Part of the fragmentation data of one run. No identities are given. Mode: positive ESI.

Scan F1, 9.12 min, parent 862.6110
859.080,999
858.579,541
859.585,412
563.374,226
621.414,178
505.342,173
447.291,170
836.087,154
157.118,148
679.466,146
175.132,145
115.074,133
273.185,133
737.498,133

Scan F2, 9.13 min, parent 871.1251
871.127,999
563.376,361
679.459,338
447.293,312
505.338,303
389.250,277
621.410,239
737.501,213
795.549,170
868.653,160
331.210,144
215.143,133
226.947,116
867.555,115

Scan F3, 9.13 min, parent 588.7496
505.331,999
389.252,802
585.447,792
186.124,731
380.250,617
215.141,469
438.290,404
273.178,377
585.384,371
175.136,360
184.889,360
303.191,344
563.384,344
564.378,344

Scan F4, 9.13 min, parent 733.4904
733.492,999
226.949,120
430.916,113
731.517,105
730.511,56
710.964,54
362.934,49
454.287,49
729.580,46
710.503,43
157.125,42
731.011,41
431.922,38
476.263,35

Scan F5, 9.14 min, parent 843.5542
843.557,999
841.581,336
841.918,172
841.079,112
820.559,85
87.044,65
365.135,65
841.247,54
840.899,52
821.568,44
821.057,43
815.045,38
499.378,37
821.019,35

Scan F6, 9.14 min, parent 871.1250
871.125,999
737.496,416
563.372,405
389.251,337
447.290,293
505.333,290
621.412,287
679.457,277
795.541,195
564.379,187
117.091,186
622.422,166
244.171,150
226.949,147

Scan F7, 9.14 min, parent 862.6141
859.089,999
858.580,940
859.586,567
860.083,315
447.291,268
244.162,211
226.952,180
117.091,180
621.411,150
302.207,149
737.501,137
99.080,126
157.124,124
215.144,117

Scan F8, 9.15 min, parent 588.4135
175.130,999
505.342,883
273.184,872
447.289,825
215.145,738
117.089,715
247.831,709
563.373,703
248.161,668
267.176,657
586.450,633
186.126,529
244.170,511
352.904,488

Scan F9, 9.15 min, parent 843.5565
843.559,999
841.578,209
841.913,120
841.079,108
820.556,65
821.057,55
87.044,43
841.229,38
840.905,37
822.571,21
821.548,18
840.607,16
823.241,14
241.106,14

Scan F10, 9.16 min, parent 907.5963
874.107,999
873.605,920
874.610,528
875.104,135
873.082,74
903.632,60
905.628,60
903.124,57
904.125,53
872.586,49
875.613,46
226.953,39
874.011,34

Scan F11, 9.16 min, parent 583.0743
447.293,999
580.390,985
389.247,611
81.031,579
580.046,538
380.244,520
409.264,515
351.223,497
267.179,474
505.339,461
581.480,442
438.283,433
299.161,420
164.921,406

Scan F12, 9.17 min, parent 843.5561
843.559,999
841.580,165
841.084,103
841.916,91
820.548,74
821.054,60
87.043,41
841.246,26
821.550,20
526.360,17
840.909,17
258.163,15
822.057,15
791.549,14

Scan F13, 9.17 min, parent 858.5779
858.583,999
835.577,83
855.658,82
563.378,77
855.598,77
389.250,75
836.079,74
505.338,73
795.544,71
447.303,68
856.601,63
244.169,53
737.497,50
621.420,49

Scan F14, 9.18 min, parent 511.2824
142.937,999
511.278,251
509.415,101
160.954,95
508.468,71
509.262,63
189.092,56
99.031,50
208.941,46
469.306,46
111.118,44
183.962,40
175.952,38
184.891,37

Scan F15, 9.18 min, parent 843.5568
843.556,999
841.579,161
841.082,90
841.915,85
820.553,64
821.054,46
841.239,41
527.408,32
87.043,31
821.559,20
840.589,20
840.901,19
791.536,18
203.125,14

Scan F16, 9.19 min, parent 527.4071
527.407,999
243.135,203
525.357,97
184.893,80
244.138,57
524.328,53
226.947,43
457.327,40
158.963,37
525.279,30
101.070,27
165.084,27
525.316,20
431.224,16

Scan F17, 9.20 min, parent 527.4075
527.405,999
243.137,209
525.344,84
525.395,66
226.951,57
244.140,43
525.295,39
252.880,28
525.862,28
190.905,26
320.862,21
336.836,16
185.890,15
196.091,15

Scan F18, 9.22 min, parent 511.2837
142.938,999
511.280,117
160.952,92
158.961,52
144.932,48
509.346,40
218.925,35
509.256,35
184.889,34
376.852,32
508.270,32
489.435,31

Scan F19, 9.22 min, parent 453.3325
187.037,999
453.335,980
188.039,209
80.946,99
302.829,93
178.123,91
216.920,91
226.949,91
252.878,91
89.939,89
186.993,70
451.275,65
190.119,63
185.109,61

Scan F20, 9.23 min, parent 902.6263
902.623,999
900.653,124
873.605,123
874.107,106
899.680,68
226.952,64
899.944,52
587.551,49
900.148,49
900.576,40
901.014,39
899.269,37
898.958,35
898.586,33

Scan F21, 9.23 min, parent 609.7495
609.750,999
329.207,119
117.090,65
327.193,60
607.444,49
591.062,43
545.412,41
590.406,37
404.914,29
546.428,29
101.093,28
591.303,28
565.957,27
408.773,25

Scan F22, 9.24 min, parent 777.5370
777.536,999
774.550,85
775.553,75
773.586,55
775.058,45
217.103,45
157.120,36
773.844,35
774.203,34
774.847,31
90.976,27
264.181,26
275.200,26
337.104,25

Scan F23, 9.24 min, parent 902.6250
902.623,999
900.659,85
874.107,65
899.682,48
900.153,45
899.630,41
226.951,36
873.604,27
430.914,21
588.557,20
175.124,19
872.581,18
117.090,18
880.607,16

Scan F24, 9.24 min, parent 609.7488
609.746,999
606.408,35
329.209,35
321.200,33
244.166,28
472.917,26
327.197,25
337.101,21
233.170,21
193.194,20
606.466,20
554.367,19
233.880,18
607.484,18

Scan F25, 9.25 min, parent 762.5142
762.514,999
760.538,147
101.069,115
525.847,103
759.578,86
313.200,71
226.947,69
215.164,60
738.507,58
247.827,54
760.026,53
727.485,51
496.327,50
759.642,50

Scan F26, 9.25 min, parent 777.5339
777.535,999
775.572,109
773.549,55
774.538,53
775.525,53
437.197,44
775.075,44
226.954,42
101.073,38
775.482,36
337.117,31
540.142,28
773.605,28
757.017,27

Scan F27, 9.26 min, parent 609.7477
609.749,999
226.948,25
590.397,24
327.189,19
607.427,17
117.089,17
215.148,17
545.420,17
244.163,15
248.165,14
331.214,14
99.079,13
516.353,12
563.385,12

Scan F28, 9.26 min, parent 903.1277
903.126,999
901.615,165
900.656,55
900.144,50
899.650,29
873.605,28
874.105,21
901.145,21
587.550,19
505.337,16
737.503,16
901.520,16
226.950,15
874.594,15

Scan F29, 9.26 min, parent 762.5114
762.513,999
760.545,134
226.951,81
337.100,61
758.530,48
739.516,45
409.267,44
563.391,40
564.390,39
351.214,38
759.521,36
740.007,35
157.118,34
496.325,34

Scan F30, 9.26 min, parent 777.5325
777.535,999
775.551,184
774.531,87
773.554,81
226.953,63
774.186,47
645.448,44
775.921,39
158.964,38
737.495,38
184.884,32
775.062,32
756.515,30
749.661,26

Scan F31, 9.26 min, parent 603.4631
319.187,999
603.459,831
320.191,192
601.442,144
601.485,106
317.166,81
117.093,78
365.134,70
601.527,60
313.199,58
321.192,56
81.032,52
601.392,49
318.174,45

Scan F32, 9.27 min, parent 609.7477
609.749,999
117.090,21
267.178,16
447.285,14
563.379,12
273.183,10
503.325,9
331.224,9
157.104,8
247.829,8
389.245,8
101.075,8
607.450,8
524.356,7

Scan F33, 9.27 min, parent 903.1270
903.127,999
901.615,102
900.145,69
900.649,30
226.948,25
901.158,17
873.606,15
447.293,13
899.662,12
563.377,11
873.081,11
430.913,10
621.414,9
117.093,9

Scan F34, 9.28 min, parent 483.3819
483.379,999
227.141,202
467.343,84
481.405,81
184.884,41
406.766,41
208.966,39
165.151,31
438.770,31
165.091,30
205.119,30
175.068,27
160.962,25
173.077,25

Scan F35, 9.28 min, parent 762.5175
762.515,999
737.495,90
99.081,88
101.070,75
760.034,69
739.509,68
226.950,66
467.304,62
727.480,59
352.801,57
563.382,57
759.551,56
175.133,51
447.308,47

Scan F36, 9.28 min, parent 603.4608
319.189,999
603.458,731
320.188,302
601.437,148
600.430,96
117.091,91
321.196,80
81.033,77
409.268,62
302.211,61
437.288,61
247.828,61
447.290,61
351.230,58

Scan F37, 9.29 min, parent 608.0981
319.184,999
389.250,711
505.334,684
447.287,586
563.374,581
605.464,576
215.145,521
321.192,510
604.469,461
606.411,451
438.299,429
604.497,418
409.277,402
248.163,375

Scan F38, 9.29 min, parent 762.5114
762.515,999
226.957,113
760.543,112
101.070,109
760.030,98
467.816,70
759.535,60
739.526,55
525.350,53
740.006,48
737.508,47
759.587,46
247.825,43
758.518,42

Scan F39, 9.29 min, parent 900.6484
900.652,999
226.954,326
563.375,256
679.462,241
897.666,216
447.292,212
587.553,209
872.582,207
795.547,173
505.337,166
737.502,147
899.133,143
215.146,141
873.084,129

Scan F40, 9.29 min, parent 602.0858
319.189,999
226.951,340
599.415,317
320.193,284
599.731,235
443.351,155
117.092,146
600.077,136
599.471,121
362.932,119
438.285,114
244.166,109
600.426,107
409.269,97

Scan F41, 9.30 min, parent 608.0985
186.127,999
81.032,868
605.410,771
273.189,649
267.180,637
247.831,611
389.248,599
215.147,582
563.376,506
409.260,472
467.316,464
605.464,464
305.864,460
447.304,438

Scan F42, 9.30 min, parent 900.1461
900.154,999
795.542,362
621.424,297
563.376,272
679.462,264
737.508,249
226.950,201
853.603,186
447.291,164
897.582,161
872.589,160
587.541,157
738.510,157
387.237,154

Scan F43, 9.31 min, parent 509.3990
509.396,999
142.938,668
227.146,128
492.484,123
507.328,112
226.952,74
144.935,72
236.242,72
224.241,62
174.068,53
90.976,51
107.966,51
405.770,50
506.344,50

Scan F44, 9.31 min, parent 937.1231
902.624,999
903.128,866
903.627,667
904.130,195
226.952,125
937.114,115
904.633,92
902.127,74
901.606,63
873.081,50
914.127,46
634.872,45
933.698,44
934.691,44

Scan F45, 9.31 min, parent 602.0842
319.186,999
599.734,621
599.424,519
226.950,493
599.401,439
443.350,338
247.829,335
158.964,268
600.422,251
600.063,215
447.288,205
409.270,191
81.031,190
215.145,174

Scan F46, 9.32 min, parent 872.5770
872.579,999
870.097,110
870.602,89
850.079,64
849.572,53
87.045,46
850.571,36
566.890,24
226.949,19
869.592,15
820.556,15
868.562,13
827.063,11
851.089,10

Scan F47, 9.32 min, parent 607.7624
604.460,999
563.381,891
286.860,886
389.251,869
186.124,848
81.031,837
244.163,821
605.414,670
447.291,654
605.456,642
267.180,599
247.830,594
496.330,594
467.310,556

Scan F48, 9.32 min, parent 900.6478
900.656,999
563.375,354
795.541,288
505.331,263
226.953,250
872.583,241
621.421,231
447.298,226
679.463,217
389.248,212
680.468,176
873.078,176
302.206,168
897.649,155

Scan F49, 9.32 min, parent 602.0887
599.413,999
599.734,686
600.406,510
319.189,490
443.353,470
600.074,420
226.949,407
81.033,326
409.275,303
444.357,234
117.090,211
158.962,202
317.175,161
389.252,154

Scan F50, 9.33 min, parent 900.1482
900.147,999
679.468,412
505.330,300
447.291,276
795.543,249
621.422,248
737.504,240
563.375,203
853.586,202
586.455,159
175.135,152
619.414,149
897.656,145
215.146,135

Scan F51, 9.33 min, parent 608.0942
447.289,999
563.377,835
267.177,772
389.247,611
247.833,576
605.446,576
496.339,513
506.327,482
505.325,450
306.209,431
380.249,431
81.031,376
157.118,372
186.124,368

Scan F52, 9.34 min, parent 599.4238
599.417,999
443.350,626
226.953,410
117.091,223
81.030,206
90.978,185
158.963,169
444.353,149
273.188,145
447.298,145
99.079,138
362.928,133
409.273,129
597.467,126

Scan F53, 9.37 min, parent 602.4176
599.394,999
599.734,672
600.069,504
267.176,374
447.292,363
175.133,355
244.166,330
158.962,325
467.308,325
409.268,306
505.335,294
81.031,283
215.147,273
226.950,267

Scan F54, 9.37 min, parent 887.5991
887.603,999
885.646,119
117.091,118
883.670,117
737.502,91
865.093,91
795.540,89
865.605,89
505.331,82
864.602,80
679.462,72
681.498,71
563.370,70
302.200,64

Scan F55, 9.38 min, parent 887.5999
887.599,999
883.671,117
864.594,109
885.141,89
563.368,80
215.146,78
795.549,69
679.454,68
360.245,63
175.134,62
273.182,62
302.211,59
233.177,59
884.660,57

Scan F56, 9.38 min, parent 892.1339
888.103,999
888.602,750
889.110,391
889.652,331
117.089,246
887.601,221
215.143,212
244.166,201
302.209,199
563.376,140
81.030,128
679.463,127
865.095,124
293.200,104

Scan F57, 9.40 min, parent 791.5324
791.533,999
764.867,281
765.199,137
768.539,117
764.522,106
216.921,101
789.558,92
788.550,88
787.574,75
769.539,71
788.875,71
81.031,64
747.475,60
789.067,55

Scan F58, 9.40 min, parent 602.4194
599.394,999
599.731,660
226.951,595
600.064,488
158.961,480
496.329,407
317.170,404
505.335,351
117.090,340
599.465,323
319.188,309
362.926,278
273.183,267
496.830,261

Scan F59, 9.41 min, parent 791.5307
791.534,999
764.863,180
768.528,140
788.531,130
787.552,118
764.520,115
765.205,108
747.490,102
216.916,62
789.597,59
226.953,54
789.553,54
789.068,51
765.543,50

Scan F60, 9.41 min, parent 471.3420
471.338,999
104.992,187
411.322,52
196.832,37
326.383,35
265.961,34
469.357,33
183.220,32
451.365,32
427.266,30
214.253,29
385.181,25
267.148,24
165.085,22

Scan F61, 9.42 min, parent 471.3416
471.338,999
104.991,151
337.107,41
411.325,33
469.397,30
325.750,28
338.125,27
200.952,27
463.811,24
468.758,24
469.315,24
336.942,23
362.897,22
190.083,20

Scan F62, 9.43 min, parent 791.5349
791.534,999
764.863,172
789.563,145
765.202,140
789.053,117
764.525,111
765.529,102
768.541,98
756.992,92
787.568,86
226.952,84
337.107,55
788.545,54
789.225,50

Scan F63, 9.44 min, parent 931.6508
931.645,999
902.627,122
929.675,55
901.599,49
903.629,43
929.181,38
902.100,31
903.119,27
928.648,25
927.705,24
699.489,22
927.626,22
927.449,22
330.202,20

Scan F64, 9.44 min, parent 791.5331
791.536,999
764.863,89
765.195,89
789.556,87
787.588,77
226.951,74
764.533,73
787.537,61
337.108,59
747.491,53
788.899,52
769.040,52
723.506,50
87.044,49

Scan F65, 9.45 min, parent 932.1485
932.149,999
930.639,235
902.624,100
929.662,77
902.090,55
929.182,43
903.136,38
226.948,36
930.170,35
901.595,34
903.638,32
928.657,31
928.923,19
430.916,16

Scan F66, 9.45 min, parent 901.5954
901.599,999
899.631,88
878.591,86
899.126,72
879.101,41
226.951,36
898.660,32
880.606,31
879.600,27
841.925,27
842.261,27
587.550,25
699.495,23
880.109,22

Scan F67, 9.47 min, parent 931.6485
931.648,999
901.605,51
929.679,39
929.172,38
902.626,34
902.106,32
226.950,32
679.463,30
621.423,15
928.642,15
903.620,14
927.698,13
928.137,13
737.494,12

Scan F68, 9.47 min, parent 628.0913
628.086,999
625.485,204
226.949,155
609.747,136
117.090,111
626.502,108
267.180,103
447.297,100
186.125,96
315.155,95
343.189,94
343.223,94
305.877,92
158.963,88

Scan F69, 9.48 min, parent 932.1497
932.149,999
930.639,161
902.093,41
901.601,40
929.669,36
929.170,35
226.950,19
930.165,19
903.122,15
795.547,14
621.415,13
902.619,10
928.653,10
563.387,10

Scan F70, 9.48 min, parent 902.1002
902.102,999
878.593,100
879.100,75
899.628,74
879.603,48
900.137,42
899.126,33
226.952,30
87.043,27
849.569,17
841.926,15
880.108,14
898.943,13
899.691,12

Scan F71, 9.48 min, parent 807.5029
493.388,999
337.105,340
494.395,257
381.260,150
495.390,62
783.526,52
805.564,51
338.107,49
783.202,49
805.532,35
226.952,31
382.268,30

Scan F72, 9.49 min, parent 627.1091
625.490,999
447.296,352
467.816,331
186.124,323
621.423,309
625.428,271
305.879,261
302.208,254
267.176,244
563.380,235
226.951,228
215.144,225
99.080,223
175.130,211

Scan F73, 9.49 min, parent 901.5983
901.599,999
899.625,110
878.591,69
899.123,69
879.098,57
87.044,37
879.599,26
226.952,22
899.278,19
897.656,15
841.930,13
898.966,10
849.575,10
855.584,9

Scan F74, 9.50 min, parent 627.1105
625.493,999
117.091,533
621.417,450
447.292,442
228.817,378
226.948,373
175.131,352
621.768,346
305.874,325
186.130,320
343.220,314
563.373,293
345.236,288
81.030,280

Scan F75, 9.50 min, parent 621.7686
619.079,999
618.751,816
619.363,796
619.426,389
619.483,332
619.752,193
380.247,173
409.762,159
158.964,155
99.080,150
247.831,145
81.029,142
175.130,138
186.125,133

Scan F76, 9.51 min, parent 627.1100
625.492,999
247.830,421
267.176,391
117.090,345
325.219,315
389.251,308
343.221,279
226.949,262
81.031,258
627.105,258
273.185,254
438.284,254
286.859,234
331.212,232

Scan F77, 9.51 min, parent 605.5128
605.515,999
603.490,491
319.186,242
323.255,123
321.238,114
200.954,54
324.257,45
603.907,43
320.191,38
226.949,32
602.447,28
602.524,28
602.488,27
322.233,24

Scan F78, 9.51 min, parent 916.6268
916.626,999
914.663,123
893.619,85
226.954,73
894.623,69
913.656,57
603.411,51
789.987,50
913.599,49
912.669,48
563.381,44
737.504,44
913.716,44
679.461,42

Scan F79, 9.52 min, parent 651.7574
337.105,999
629.095,904
628.764,787
629.432,426
629.770,309
338.109,173
648.494,105
648.439,97
649.481,95
649.443,80
648.109,76
164.920,69
630.096,64
628.416,52

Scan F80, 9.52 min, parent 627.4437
345.240,999
317.174,643
505.334,604
625.476,588
247.831,574
267.177,523
447.298,509
621.418,478
389.251,448
346.246,445
563.372,417
306.204,414
215.142,411
327.229,389

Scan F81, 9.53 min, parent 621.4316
619.082,999
619.424,932
618.745,871
619.370,685
81.032,390
619.746,361
505.333,357
618.406,312
247.829,310
409.269,308
619.477,281
99.080,275
389.254,253
467.306,236

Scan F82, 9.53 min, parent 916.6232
916.625,999
914.669,133
893.622,103
679.458,90
795.544,82
563.376,79
913.648,78
273.186,75
244.162,71
117.094,67
737.500,67
894.128,65
233.178,62
447.289,61

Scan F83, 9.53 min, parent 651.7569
337.104,999
629.096,776
628.760,670
629.433,501
629.762,273
338.109,176
648.438,75
628.082,54
649.462,50
630.092,47
628.424,44
648.757,43
226.950,42
158.963,41

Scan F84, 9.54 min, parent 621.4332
619.082,999
618.744,818
619.421,566
619.365,378
247.830,376
389.252,336
619.490,307
117.092,270
267.178,270
99.081,249
505.333,223
248.167,220
409.269,207
619.745,195

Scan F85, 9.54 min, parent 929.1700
929.165,999
679.458,472
621.419,391
563.373,375
737.498,375
795.544,336
447.295,282
792.601,265
853.583,263
389.252,260
175.132,246
911.635,230
505.330,211
926.698,209

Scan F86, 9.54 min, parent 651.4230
628.760,999
629.094,792
337.104,673
629.429,665
629.765,222
648.451,187
338.108,173
628.089,73
649.457,67
649.507,59
630.091,49
367.227,47
628.424,47
648.770,43

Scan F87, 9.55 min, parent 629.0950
629.096,999
317.171,16
247.830,12
186.124,10
625.501,9
627.470,9
389.249,9
438.290,8
215.144,8
621.419,8
248.164,7
447.290,7
563.376,7
626.508,7

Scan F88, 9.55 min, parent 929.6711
929.664,999
792.594,474
621.416,280
563.378,226
679.466,197
505.330,190
737.500,188
793.594,170
927.658,166
389.254,165
447.291,164
99.079,163
680.454,152
795.535,149

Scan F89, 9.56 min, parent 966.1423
931.647,999
932.145,832
932.650,606
933.156,312
933.653,99
934.161,60
963.727,55
337.101,50
226.949,48
931.551,41
930.649,37
966.152,35
462.846,34
599.437,32

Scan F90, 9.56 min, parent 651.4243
629.098,999
628.760,796
337.106,580
629.430,424
629.765,272
648.370,135
338.108,123
649.486,103
630.096,92
648.112,85
648.444,83
226.952,80
630.435,61
628.678,57

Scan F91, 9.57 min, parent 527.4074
527.406,999
215.105,153
226.953,106
90.976,67
525.281,45
158.964,41
525.352,38
243.142,33
524.444,29
524.343,28
524.580,20
233.112,18
524.854,18
176.124,17

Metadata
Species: Homo sapiens
Mass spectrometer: maXis
Preparation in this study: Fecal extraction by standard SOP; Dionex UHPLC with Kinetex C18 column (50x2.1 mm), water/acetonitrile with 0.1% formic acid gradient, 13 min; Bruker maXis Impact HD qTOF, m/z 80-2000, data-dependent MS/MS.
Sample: material: feces
Dataset: Danone fermentation study
Accession: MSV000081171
